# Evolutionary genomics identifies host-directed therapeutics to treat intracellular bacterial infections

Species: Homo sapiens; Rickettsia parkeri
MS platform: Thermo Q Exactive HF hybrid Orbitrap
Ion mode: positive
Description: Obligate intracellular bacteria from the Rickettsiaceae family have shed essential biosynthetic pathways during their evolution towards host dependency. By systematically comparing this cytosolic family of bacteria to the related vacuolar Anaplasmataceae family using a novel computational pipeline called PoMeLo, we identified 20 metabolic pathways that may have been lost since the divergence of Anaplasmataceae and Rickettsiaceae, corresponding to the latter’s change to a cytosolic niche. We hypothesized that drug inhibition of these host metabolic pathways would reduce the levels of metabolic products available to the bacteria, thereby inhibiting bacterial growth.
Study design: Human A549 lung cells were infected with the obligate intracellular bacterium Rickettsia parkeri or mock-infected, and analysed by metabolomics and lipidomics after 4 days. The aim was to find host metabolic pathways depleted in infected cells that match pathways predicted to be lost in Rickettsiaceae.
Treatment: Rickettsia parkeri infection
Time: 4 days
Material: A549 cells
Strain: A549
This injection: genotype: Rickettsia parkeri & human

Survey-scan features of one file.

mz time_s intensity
118.1226 277 1.6e6
140.9616 277 4.4e5
77.0390 277 3.7e5
84.0808 277 1.6e6
132.1019 278 1.4e6
221.0953 278 1.1e6
60.0639 278 5.2e5
140.9957 278 4.5e5
143.1178 278 3.5e5
247.1652 278 2.4e5
138.0913 278 2.5e5
100.0757 278 2.5e6
61.0398 278 1.2e6
98.5120 279 1.3e6
159.9691 280 1.3e6
114.0913 280 1.3e6
97.0760 280 1.1e6
354.9317 281 3.0e5
305.8991 281 2.8e5
189.0733 281 2.8e5
214.1016 281 5.3e5
214.0737 281 2.6e5
138.0491 282 2.8e6
97.0760 282 1.1e6
214.0847 282 1.0e6
77.0390 282 3.4e5
100.0757 283 2.5e6
192.1594 283 1.1e6
196.1611 283 2.7e5
219.1741 283 2.7e5
116.0818 283 3.3e5
80.0495 283 9.9e5
274.2738 283 3.2e5
117.0849 284 1.2e6
114.0913 284 1.2e6
83.0604 284 2.8e6
60.0445 284 1.3e6
236.1504 284 1.2e6
100.0757 285 2.4e6
182.1035 285 1.2e6
84.0808 285 2.3e6
339.1774 285 6.6e5
316.2229 285 3.8e5
95.0491 285 3.7e5
97.0760 286 1.4e6
277.9969 286 5.5e5
134.0811 287 1.6e6
91.0542 287 2.7e5
77.0390 287 3.6e5
119.1260 287 9.1e5
137.0508 287 6.3e5
111.0202 287 3.6e5
110.5217 287 3.0e5
98.5120 288 1.4e6
114.0913 288 1.2e6
113.9637 288 1.2e6
166.0862 288 5.0e5
100.0757 290 2.4e6
203.0483 290 1.5e6
61.0398 290 1.0e6
116.1433 290 5.9e5
113.1154 290 5.4e5
222.9899 290 3.9e5
135.0844 290 3.7e5
60.0575 290 3.0e5
116.0708 290 1.6e6
221.0954 290 3.4e5
114.0710 290 3.0e5
113.9636 290 1.2e6
214.1014 290 6.6e5
214.0799 290 5.9e5
214.0772 291 6.3e5
214.0990 291 6.0e5
77.0390 291 4.8e5
214.1455 291 2.3e5
214.1051 291 3.3e5
112.0179 292 2.4e5
95.0855 292 2.6e5
172.1191 292 2.3e5
300.1915 293 1.4e6
105.0739 293 3.9e5
100.0756 293 2.7e6
110.0200 293 2.2e6
250.1045 293 1.8e6
253.1233 293 1.1e6
61.0398 293 1.1e6
318.3000 293 8.7e5
230.1437 293 7.8e5
270.1192 293 7.4e5
60.0809 293 5.8e5
227.1248 293 5.3e5
115.0632 293 5.1e5
345.0013 293 4.4e5
315.2639 293 2.8e5
118.0820 293 2.7e5
233.1627 293 2.4e5
196.1590 293 2.4e5
74.0600 294 3.6e5
77.0390 294 3.9e5
701.5589 295 6.3e5
357.9997 296 2.5e5
273.0840 296 1.7e6
88.1121 296 1.1e6
240.1089 296 1.0e6
295.0660 296 1.0e6
236.9703 296 1.0e6
433.2441 296 9.2e5
675.5431 296 9.1e5
363.0495 296 6.6e5
200.1028 296 6.2e5
458.0616 296 4.0e5
183.0763 296 3.9e5
216.1128 296 3.6e5
195.0987 296 3.3e5
102.0662 296 3.2e5
119.0352 296 3.0e5
434.3389 296 2.4e5
107.0702 296 2.3e5
123.0552 297 2.5e6
138.0428 297 2.1e6
325.1617 297 1.6e6
247.1650 297 1.6e6
175.0015 297 1.5e6
269.1008 297 1.0e6
67.0259 297 7.5e5
288.1913 297 5.9e5
125.1073 297 5.7e5
89.5068 297 4.3e5
689.5586 297 4.3e5
99.0916 297 4.1e5
113.0345 297 2.7e5
260.1854 297 4.8e5
149.0232 297 3.1e5
60.0575 297 3.0e5
60.0445 297 1.3e6
214.1015 298 5.2e5
368.0285 299 1.0e6
67.0248 299 9.8e5
268.0904 299 6.5e5
168.0960 299 3.5e5
312.1108 299 2.5e5
314.2071 299 1.0e6
196.1802 299 2.3e5
134.1175 300 1.2e6
267.1339 300 4.2e5
316.2844 300 4.1e5
508.3759 300 2.8e5
84.0808 300 2.8e6
86.0964 300 2.7e6
61.0398 300 1.4e6
114.0913 300 1.2e6
214.0799 301 6.2e5
214.1052 301 2.8e5
214.0298 301 2.4e5
214.0774 301 7.2e5
343.2953 302 9.2e5
258.1700 302 3.2e5
83.0604 303 2.4e6
77.0389 303 4.3e5
86.0964 303 2.8e6
135.1015 303 7.6e5
214.1007 303 5.9e5
204.0978 303 4.0e5
73.0760 304 2.7e5
115.0753 304 2.5e5
127.0865 304 2.4e5
125.0821 305 2.3e5
214.1012 305 5.6e5
265.1213 305 1.1e6
213.9827 305 3.9e5
466.3290 305 3.4e5
87.0998 305 2.7e5
288.1915 306 4.8e5
216.0949 306 5.1e5
103.8082 307 7.2e5
174.9532 307 4.0e5
480.3446 308 1.2e6
148.1138 308 7.7e5
114.1277 308 4.6e5
329.8992 308 2.9e5
103.8089 308 1.4e6
258.1084 309 5.8e5
187.1077 309 5.8e5
210.0582 309 4.3e5
104.4060 310 1.6e6
174.9533 310 3.8e5
98.5121 310 1.4e6
199.1884 310 9.1e5
112.0505 310 7.1e5
105.1137 311 2.0e6
60.0810 311 1.1e6
295.2225 311 8.7e5
214.1466 311 2.6e5
107.1257 311 2.4e6
207.2066 311 1.2e6
138.0912 311 4.5e5
466.3285 311 3.9e5
105.1133 311 2.3e6
93.0738 311 6.5e5
215.0876 312 5.7e5
